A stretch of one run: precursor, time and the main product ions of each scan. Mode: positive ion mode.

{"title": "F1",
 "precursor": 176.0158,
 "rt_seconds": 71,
 "productMz": [89.981, 90.986, 97.994, 98.993, 99.993, 101.002, 106.999, 107.999, 109.000, 110.995, 115.986, 116.005, 117.002, 125.007, 137.001, 137.067, 146.007, 147.007, 150.946, 155.019, 158.929, 174.108],
 "rel": [10, 12, 77, 12, 14, 34, 94, 17, 11, 14, 11, 64, 10, 10, 100, 10, 48, 30, 10, 14, 11, 20]}

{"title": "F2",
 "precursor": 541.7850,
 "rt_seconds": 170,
 "productMz": [140.069, 150.092, 151.094, 158.096, 166.099, 170.093, 195.112, 298.150, 380.182, 381.183, 389.182, 439.222, 439.734, 453.222, 453.730, 454.243, 476.235, 492.206, 498.488, 527.767, 530.765, 532.277],
 "rel": [33, 88, 24, 26, 23, 28, 49, 27, 44, 28, 23, 51, 38, 100, 26, 24, 25, 28, 26, 40, 26, 49]}

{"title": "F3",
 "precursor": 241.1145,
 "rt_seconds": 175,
 "productMz": [55.922, 116.069, 119.084, 127.043, 138.061, 138.827, 138.986, 140.148, 145.031, 162.973, 163.144, 163.972, 164.872, 180.986, 196.871, 198.155, 203.074, 203.102, 226.190, 229.066, 239.159, 239.200],
 "rel": [11, 13, 13, 16, 16, 11, 12, 14, 16, 100, 12, 20, 17, 31, 13, 14, 12, 13, 13, 13, 24, 12]}

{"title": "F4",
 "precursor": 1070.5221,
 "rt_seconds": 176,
 "productMz": [114.052, 215.136, 394.154, 435.220, 478.204, 499.224, 543.729, 550.283, 584.259, 825.165, 849.600, 856.372, 883.189, 924.258, 939.420, 940.427, 965.438, 983.465, 1030.392, 1054.498, 1066.441, 1067.574],
 "rel": [25, 24, 22, 27, 24, 23, 29, 24, 27, 26, 25, 23, 22, 25, 100, 80, 29, 27, 23, 33, 33, 35]}

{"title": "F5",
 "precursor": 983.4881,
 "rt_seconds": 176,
 "productMz": [85.879, 190.081, 339.157, 385.158, 390.178, 420.196, 493.230, 500.229, 500.679, 501.169, 555.233, 570.760, 575.152, 676.267, 680.138, 689.994, 811.842, 872.398, 932.900, 943.484, 966.406, 981.457],
 "rel": [73, 62, 65, 86, 61, 61, 66, 82, 72, 63, 65, 61, 75, 65, 73, 68, 62, 63, 66, 73, 100, 70]}

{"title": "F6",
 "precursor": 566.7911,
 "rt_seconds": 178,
 "productMz": [150.092, 215.119, 225.077, 243.116, 306.147, 308.126, 330.128, 360.688, 390.213, 393.665, 414.170, 432.667, 433.172, 473.190, 475.228, 482.191, 491.206, 491.708, 502.218, 528.468, 541.775, 555.775],
 "rel": [100, 30, 31, 48, 35, 39, 44, 31, 31, 31, 31, 44, 45, 35, 32, 42, 60, 71, 51, 34, 48, 70]}

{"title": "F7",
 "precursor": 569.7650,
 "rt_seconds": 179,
 "productMz": [150.090, 151.097, 271.095, 308.125, 330.129, 353.131, 364.143, 393.151, 412.665, 420.195, 433.165, 444.162, 491.205, 491.705, 492.051, 492.210, 492.242, 501.176, 555.778, 566.775, 567.267, 567.619],
 "rel": [100, 24, 16, 44, 32, 21, 18, 24, 20, 21, 17, 27, 74, 55, 17, 21, 16, 30, 16, 35, 41, 17]}

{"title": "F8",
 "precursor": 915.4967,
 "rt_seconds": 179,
 "productMz": [150.093, 187.122, 195.073, 215.115, 216.120, 243.114, 244.118, 298.153, 309.183, 310.180, 326.145, 394.238, 395.147, 420.191, 421.198, 551.271, 552.285, 569.743, 575.195, 634.339, 717.355, 799.258],
 "rel": [100, 32, 22, 59, 17, 33, 15, 20, 30, 19, 15, 17, 14, 67, 30, 20, 16, 20, 15, 15, 16, 15]}

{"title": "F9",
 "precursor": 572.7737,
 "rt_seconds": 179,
 "productMz": [140.067, 150.092, 151.092, 245.163, 308.129, 309.132, 344.127, 353.133, 361.121, 420.194, 433.164, 436.708, 482.706, 491.206, 491.697, 563.792, 567.271, 569.742, 569.919, 570.241, 570.741, 571.252],
 "rel": [8, 24, 8, 13, 17, 6, 9, 8, 9, 7, 8, 7, 9, 16, 10, 7, 18, 100, 6, 72, 31, 13]}

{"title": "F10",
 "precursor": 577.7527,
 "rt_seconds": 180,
 "productMz": [150.093, 162.096, 215.115, 236.098, 245.165, 246.169, 274.154, 350.156, 368.065, 416.112, 421.197, 433.371, 493.703, 498.709, 499.206, 499.678, 500.194, 507.673, 566.765, 567.281, 567.775, 574.785],
 "rel": [8, 6, 9, 6, 100, 25, 7, 6, 6, 7, 8, 6, 6, 13, 11, 9, 6, 6, 6, 6, 9, 11]}

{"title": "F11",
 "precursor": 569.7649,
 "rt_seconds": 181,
 "productMz": [135.068, 150.093, 308.126, 309.134, 344.134, 366.654, 389.172, 393.146, 420.199, 421.188, 436.122, 467.244, 482.701, 491.201, 491.700, 493.721, 550.266, 566.737, 566.767, 567.261, 567.527, 567.750],
 "rel": [45, 85, 65, 45, 74, 47, 51, 47, 48, 58, 55, 49, 52, 66, 73, 51, 45, 74, 67, 65, 54, 100]}

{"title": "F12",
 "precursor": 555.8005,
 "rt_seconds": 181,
 "productMz": [112.076, 140.072, 150.093, 168.101, 170.099, 215.119, 223.109, 308.132, 390.193, 417.216, 420.194, 421.191, 453.737, 467.744, 486.206, 493.217, 541.781, 542.282, 542.786, 548.766, 552.752, 553.769],
 "rel": [33, 60, 100, 37, 21, 23, 26, 42, 21, 32, 26, 21, 48, 21, 31, 25, 41, 47, 21, 37, 36, 36]}

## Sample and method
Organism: Cyanobacteria
MS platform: maXis
Study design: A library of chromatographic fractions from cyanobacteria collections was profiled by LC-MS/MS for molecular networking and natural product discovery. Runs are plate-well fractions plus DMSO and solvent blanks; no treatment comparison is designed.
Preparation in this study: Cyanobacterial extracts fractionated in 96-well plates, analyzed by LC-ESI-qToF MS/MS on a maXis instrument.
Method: LC-ESI-qToF MS/MS, maXis
Data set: Cyanobacteria
MassIVE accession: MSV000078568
